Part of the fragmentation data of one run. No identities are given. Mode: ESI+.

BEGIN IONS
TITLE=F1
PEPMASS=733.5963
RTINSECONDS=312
733.5856 20
675.5422 100
184.0731 26
END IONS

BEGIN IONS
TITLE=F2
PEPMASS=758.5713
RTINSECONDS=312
706.5113 4
698.5294 100
697.5239 8
639.4525 20
638.4481 5
515.4654 9
184.0735 15
END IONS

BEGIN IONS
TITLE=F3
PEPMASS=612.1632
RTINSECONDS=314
612.1635 98
595.1445 14
595.1243 19
373.0808 8
371.1081 12
357.0750 2
355.0705 86
299.0657 10
297.0821 57
281.0526 100
267.0029 5
265.0242 4
223.0644 32
208.9994 3
207.0319 17
END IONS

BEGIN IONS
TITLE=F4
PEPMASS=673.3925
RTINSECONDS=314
673.3948 100
615.1802 10
429.3732 33
184.0721 56
END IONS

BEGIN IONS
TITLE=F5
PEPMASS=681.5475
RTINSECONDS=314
681.5529 100
664.4492 2
622.4771 33
621.3074 2
498.4881 13
492.4741 2
474.4738 2
468.4751 1
END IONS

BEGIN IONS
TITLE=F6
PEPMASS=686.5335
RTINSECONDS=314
686.5338 21
676.5454 16
675.5438 100
639.4564 6
638.4489 35
545.4527 3
514.4592 21
492.4781 3
474.4684 3
184.0727 36
END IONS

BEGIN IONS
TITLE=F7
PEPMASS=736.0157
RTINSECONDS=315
736.0217 100
715.4409 13
706.0152 19
705.5148 65
698.5425 14
698.5178 19
697.5144 65
677.5627 14
676.2424 17
676.2106 38
675.9684 21
675.5446 34
639.4527 30
638.4675 24
638.4335 13
618.1774 87
617.1783 47
616.1637 28
595.4844 17
591.4163 13
514.4520 21
184.0739 24
END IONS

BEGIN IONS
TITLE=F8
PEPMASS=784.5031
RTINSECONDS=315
784.5113 94
699.5278 3
697.5198 3
599.5010 100
313.2746 9
184.0725 2
END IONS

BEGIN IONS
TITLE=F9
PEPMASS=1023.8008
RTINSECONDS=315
1023.8010 50
698.5314 28
697.5231 86
676.5814 3
676.5446 3
675.5431 100
638.4548 19
633.5034 21
633.4671 3
514.4408 6
184.0714 22
END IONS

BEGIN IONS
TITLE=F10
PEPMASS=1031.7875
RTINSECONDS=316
1031.7800 100
786.0607 2
713.5036 4
713.4922 3
699.5346 4
699.5234 2
698.5494 2
698.5101 3
697.5449 3
697.5176 11
695.0399 1
694.5133 9
694.4725 1
689.5604 2
664.9916 3
514.4584 1
492.4748 3
184.0754 1
END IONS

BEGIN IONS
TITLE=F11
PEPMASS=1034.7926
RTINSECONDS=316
1034.7899 54
698.5223 12
697.5225 100
643.3194 2
638.4526 18
514.4636 6
END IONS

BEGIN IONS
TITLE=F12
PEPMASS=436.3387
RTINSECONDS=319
436.3427 100
419.3362 15
419.3185 69
419.1893 8
419.1538 15
395.2906 4
391.2791 80
293.1771 13
149.0256 79
127.1098 2
127.0864 6
88.1151 3
85.0978 2
71.0882 6
57.0742 6
END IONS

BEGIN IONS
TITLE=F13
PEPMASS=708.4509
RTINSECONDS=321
708.4492 100
706.1920 1
691.3414 1
649.4940 6
621.3463 12
593.5080 1
525.5110 4
524.4967 1
501.4862 1
495.4969 1
88.1127 13
END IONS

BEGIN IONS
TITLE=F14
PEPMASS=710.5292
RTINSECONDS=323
710.5280 39
698.5337 11
697.5264 100
665.4612 3
664.4657 21
651.4667 3
639.4488 3
638.4520 26
569.4471 2
540.4764 12
521.4302 3
514.4576 13
END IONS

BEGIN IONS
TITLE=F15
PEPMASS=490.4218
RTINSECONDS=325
431.3622 4
431.3255 3
429.3687 32
427.3803 3
407.2606 3
391.2817 6
205.1177 4
179.1095 8
165.0897 100
149.0184 4
100.1128 67
83.0919 3
83.0840 3
59.0631 5
55.0603 2
END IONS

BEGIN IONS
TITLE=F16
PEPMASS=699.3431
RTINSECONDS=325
697.5349 41
697.4973 24
675.5534 8
657.1701 14
640.4614 100
639.4601 12
639.1902 12
639.1627 95
639.1295 11
638.4495 11
638.1654 11
613.1756 11
595.1715 21
594.1759 10
522.1516 5
522.1323 23
516.4740 72
515.4509 10
184.0754 37
146.9806 5
119.0848 5
END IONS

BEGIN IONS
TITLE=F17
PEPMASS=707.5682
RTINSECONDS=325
707.5652 100
705.3232 1
705.2916 1
648.4936 26
647.3843 1
639.3194 1
524.5005 17
518.4916 2
500.4843 2
494.4839 2
261.1102 1
184.0749 1
END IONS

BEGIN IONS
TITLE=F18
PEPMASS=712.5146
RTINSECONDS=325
712.5123 100
710.2460 1
702.5840 1
702.5515 1
701.5573 20
701.4836 4
700.5348 1
700.4878 2
699.5326 1
682.9843 1
665.4892 1
665.4637 1
664.4693 8
653.4669 2
653.4423 1
641.4244 1
571.4678 6
541.4625 1
540.4755 6
266.1766 1
184.0727 14
59.0632 1
END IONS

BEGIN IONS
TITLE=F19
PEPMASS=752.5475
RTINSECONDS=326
724.5433 7
723.5408 100
721.5450 10
679.5011 3
665.4702 4
664.4688 26
653.4775 3
653.4471 11
642.4218 4
630.3180 3
616.4198 3
569.4457 4
547.4531 4
541.4921 4
540.4763 7
540.4543 5
469.3883 5
184.0740 42
146.9765 3
132.1395 7
119.0841 5
100.1148 6
END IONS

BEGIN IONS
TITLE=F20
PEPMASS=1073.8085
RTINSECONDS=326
724.5511 18
724.5212 2
723.6071 2
723.5417 100
665.4683 4
664.4730 25
627.4227 5
540.4747 7
453.4115 2
END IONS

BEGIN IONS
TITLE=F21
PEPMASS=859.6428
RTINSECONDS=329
797.4719 2
469.3657 16
413.2660 100
END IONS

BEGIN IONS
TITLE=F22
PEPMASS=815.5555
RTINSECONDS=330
815.5642 100
804.5642 1
801.5344 1
799.5636 1
798.5464 2
798.5120 3
780.5432 1
756.5222 2
756.4649 2
755.4911 3
728.5234 1
699.5408 1
630.5591 1
626.5250 13
625.5297 1
609.2644 2
599.4911 2
519.2726 2
460.1900 1
233.1883 6
219.1747 17
184.0750 5
END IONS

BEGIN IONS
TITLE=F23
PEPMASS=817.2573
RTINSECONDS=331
817.2648 100
800.5146 15
782.4882 3
764.5375 1
759.5612 2
758.4110 1
757.4998 2
757.3988 2
744.4798 1
744.4545 3
723.5414 3
701.5730 1
688.3938 8
632.3250 3
564.3484 2
470.2275 6
346.1638 2
219.1743 17
184.0703 1
179.1060 6
163.1102 1
59.0629 8
END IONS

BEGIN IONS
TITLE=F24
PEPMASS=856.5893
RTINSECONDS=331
856.5839 100
826.5229 1
825.5230 2
825.4865 2
798.5619 12
796.5189 5
796.4634 4
791.5618 1
750.5604 2
739.5095 1
724.5497 3
723.5755 1
671.5165 2
665.4744 2
618.4632 2
579.5327 4
522.3572 2
219.1725 1
185.0744 2
184.0858 1
184.0712 5
73.0786 2
END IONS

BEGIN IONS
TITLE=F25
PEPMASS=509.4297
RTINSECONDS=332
509.4363 100
492.2881 4
491.4686 6
491.4492 4
451.3629 4
391.3168 3
263.2550 25
193.1251 2
118.1237 12
59.0631 30
END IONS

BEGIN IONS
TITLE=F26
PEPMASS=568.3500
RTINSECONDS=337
568.3559 13
551.3298 100
495.2671 39
439.2036 49
383.1395 17
327.0782 5
END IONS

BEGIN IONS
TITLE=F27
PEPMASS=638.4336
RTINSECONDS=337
638.4363 100
621.3105 99
565.2428 14
509.1890 19
453.1204 5
335.1794 7
271.2064 3
88.1139 20
END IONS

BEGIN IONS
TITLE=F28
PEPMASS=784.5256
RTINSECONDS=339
767.5499 2
766.5597 15
766.5140 4
741.5439 2
726.5151 7
725.5076 6
725.4737 2
724.5437 16
711.5330 4
644.4727 4
643.4709 7
625.5117 5
601.5103 2
599.5023 61
341.3098 4
313.2739 10
219.1741 100
203.1419 3
187.0856 2
186.0779 3
185.0802 2
184.0732 33
END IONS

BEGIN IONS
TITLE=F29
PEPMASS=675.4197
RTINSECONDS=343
675.4216 100
617.1758 9
616.1782 5
615.1866 8
498.1511 2
184.0731 74
END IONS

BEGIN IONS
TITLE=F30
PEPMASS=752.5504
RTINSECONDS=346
693.4461 100
569.4544 74
547.4726 20
146.9818 10
END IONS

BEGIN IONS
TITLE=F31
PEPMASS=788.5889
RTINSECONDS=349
788.5871 50
730.5370 100
647.4978 4
603.5327 10
184.0730 17
END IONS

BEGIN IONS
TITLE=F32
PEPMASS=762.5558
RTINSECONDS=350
704.5755 18
704.5097 3
621.4861 100
577.5178 21
184.0733 18
END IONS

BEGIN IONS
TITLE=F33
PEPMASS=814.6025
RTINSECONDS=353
756.5533 100
755.4599 5
631.4728 4
629.5416 21
628.5423 4
627.5338 3
184.0730 13
END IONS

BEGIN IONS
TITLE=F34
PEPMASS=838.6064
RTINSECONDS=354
780.5530 100
653.5372 19
652.5397 3
184.0732 12
END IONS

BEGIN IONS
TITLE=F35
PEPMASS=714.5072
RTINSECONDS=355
714.5112 16
704.5782 13
703.5759 100
667.4873 5
666.4825 38
573.4876 31
543.4968 2
542.4922 20
184.0724 32
END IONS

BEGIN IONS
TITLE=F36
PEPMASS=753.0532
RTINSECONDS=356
753.0554 20
743.4753 12
743.4406 12
726.5625 24
725.5602 100
704.5917 8
704.5660 5
703.5751 55
668.4940 4
667.5017 4
666.4819 20
666.4584 5
619.4662 20
612.5049 4
610.4988 3
542.4919 12
184.0708 36
146.9825 3
86.0950 2
END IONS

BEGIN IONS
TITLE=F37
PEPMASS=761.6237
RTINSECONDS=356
761.6240 19
703.5753 100
184.0734 27
END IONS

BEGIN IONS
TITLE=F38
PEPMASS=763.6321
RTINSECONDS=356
763.6321 12
733.5348 5
725.5565 10
705.5806 100
704.5756 14
703.5833 3
666.4849 5
622.4908 35
621.4870 2
578.5228 3
186.0766 2
185.0779 5
184.0734 22
END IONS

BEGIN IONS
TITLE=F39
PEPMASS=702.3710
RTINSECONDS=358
685.5344 3
684.5352 4
517.2897 3
429.3913 4
341.0255 3
207.0273 2
185.0745 12
184.0745 100
166.0596 2
125.0015 4
END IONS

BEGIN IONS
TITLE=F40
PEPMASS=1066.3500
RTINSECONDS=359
1066.3448 100
727.5692 2
726.5580 26
725.5539 47
705.5787 3
704.5773 42
703.5723 79
667.4887 2
666.4822 7
542.4930 3
184.0730 12
END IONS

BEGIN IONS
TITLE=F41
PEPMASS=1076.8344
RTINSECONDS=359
1076.8356 65
726.5571 12
725.5549 100
667.4871 3
666.4806 16
542.4874 5
END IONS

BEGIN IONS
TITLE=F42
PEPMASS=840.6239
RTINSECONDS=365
840.6164 26
782.5675 100
184.0729 12
END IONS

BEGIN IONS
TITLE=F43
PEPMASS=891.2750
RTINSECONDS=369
891.2744 100
874.5861 3
874.5500 2
839.5416 2
839.0448 3
833.5891 84
832.5847 6
832.5511 5
814.5404 2
813.5120 4
808.5750 3
804.5234 4
766.5461 2
614.5558 10
184.0703 9
59.0638 6
END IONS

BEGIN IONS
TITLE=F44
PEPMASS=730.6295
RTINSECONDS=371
712.5834 6
185.0763 23
184.0733 100
125.0001 3
END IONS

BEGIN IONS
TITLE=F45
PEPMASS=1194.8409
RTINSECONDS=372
1194.8248 100
829.5623 22
829.5190 3
828.5521 63
828.5144 6
807.5937 8
807.5528 25
806.5763 50
806.5386 7
778.5303 3
777.6071 4
777.5756 7
776.5742 5
769.4813 13
756.5727 15
755.5410 24
754.5745 4
754.5332 16
754.5046 4
744.5355 8
571.4676 4
184.0679 3
END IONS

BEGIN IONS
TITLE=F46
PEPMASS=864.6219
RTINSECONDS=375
864.6212 16
806.5679 100
184.0724 10
END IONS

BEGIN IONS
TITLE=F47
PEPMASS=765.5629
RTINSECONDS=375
624.5046 100
623.5029 17
580.5377 5
END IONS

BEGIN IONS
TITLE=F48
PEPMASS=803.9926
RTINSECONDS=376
785.5884 2
784.5726 55
783.5726 100
782.5690 73
745.4763 16
621.4824 15
185.0754 6
184.0728 47
END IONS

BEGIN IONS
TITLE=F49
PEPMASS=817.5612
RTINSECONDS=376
811.5912 3
810.5857 3
809.5742 8
808.5674 8
807.5714 25
806.5676 100
805.5564 2
784.5745 4
770.4816 3
769.4802 18
759.5785 9
717.5856 4
646.4821 2
645.4830 15
623.4996 2
185.0757 3
184.0727 33
END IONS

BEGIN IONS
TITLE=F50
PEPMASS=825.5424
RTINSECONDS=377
825.5476 100
809.0295 1
808.5699 1
806.5785 2
806.5665 1
783.5561 1
767.5977 1
766.5424 6
697.4377 2
626.5076 2
625.5085 5
624.5253 2
623.5277 1
551.3306 1
550.3307 7
550.2978 1
479.3268 1
478.3234 7
185.0769 1
184.0725 8
END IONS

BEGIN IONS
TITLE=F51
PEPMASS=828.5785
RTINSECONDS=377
807.5749 16
806.5723 19
769.4770 100
645.4840 88
623.5034 11
184.0740 10
146.9812 3
END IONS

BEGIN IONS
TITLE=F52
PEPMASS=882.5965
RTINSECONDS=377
882.5960 100
865.5790 10
822.5255 2
783.5701 29
782.5641 89
605.5475 78
184.0723 21
END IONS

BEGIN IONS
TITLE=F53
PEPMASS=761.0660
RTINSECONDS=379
739.5690 7
717.5884 5
186.0773 15
185.0760 31
184.0731 100
124.9996 4
END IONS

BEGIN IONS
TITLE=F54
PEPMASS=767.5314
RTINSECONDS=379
760.5729 7
759.5717 93
758.5685 100
626.5117 51
625.5106 8
624.5067 10
185.0755 4
184.0731 43
END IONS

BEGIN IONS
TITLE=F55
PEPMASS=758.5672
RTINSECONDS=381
758.5646 100
756.1440 6
575.5032 1
502.3280 1
496.3387 3
478.3276 1
185.1671 2
185.0641 2
184.9652 2
184.8575 3
184.0715 32
166.0622 1
124.9993 4
86.0973 2
END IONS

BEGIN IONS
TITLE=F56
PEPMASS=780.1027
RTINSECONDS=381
761.5783 4
760.5738 56
759.5706 100
758.5677 64
721.4772 32
597.4828 23
575.4963 4
185.0764 7
184.0729 51
146.9819 3
END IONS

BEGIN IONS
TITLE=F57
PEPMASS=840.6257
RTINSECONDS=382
782.5683 100
655.5624 60
184.0730 13
END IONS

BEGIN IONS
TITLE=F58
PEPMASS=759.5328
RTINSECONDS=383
757.1451 15
576.5068 2
497.3436 4
496.3400 3
185.0752 40
184.9621 6
184.8566 4
184.0728 100
125.0003 11
86.0983 5
END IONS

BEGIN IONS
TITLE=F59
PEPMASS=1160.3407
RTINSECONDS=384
1160.3368 69
805.5806 3
805.5439 3
804.5480 46
783.5756 4
782.5688 35
781.5560 25
780.5516 100
759.5781 11
758.5704 67
745.4707 6
721.4789 7
621.4943 4
597.4857 6
184.0741 9
END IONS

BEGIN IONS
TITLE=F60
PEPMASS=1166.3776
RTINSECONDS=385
783.5746 7
782.5693 54
759.5724 12
758.5690 100
184.0728 6
END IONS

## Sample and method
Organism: Homo sapiens
Study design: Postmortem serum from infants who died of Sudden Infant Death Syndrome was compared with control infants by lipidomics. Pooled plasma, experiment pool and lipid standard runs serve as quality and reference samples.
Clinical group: Sudden Infant Death Syndrome
Material: postmortem serum
Method: positive mode
Data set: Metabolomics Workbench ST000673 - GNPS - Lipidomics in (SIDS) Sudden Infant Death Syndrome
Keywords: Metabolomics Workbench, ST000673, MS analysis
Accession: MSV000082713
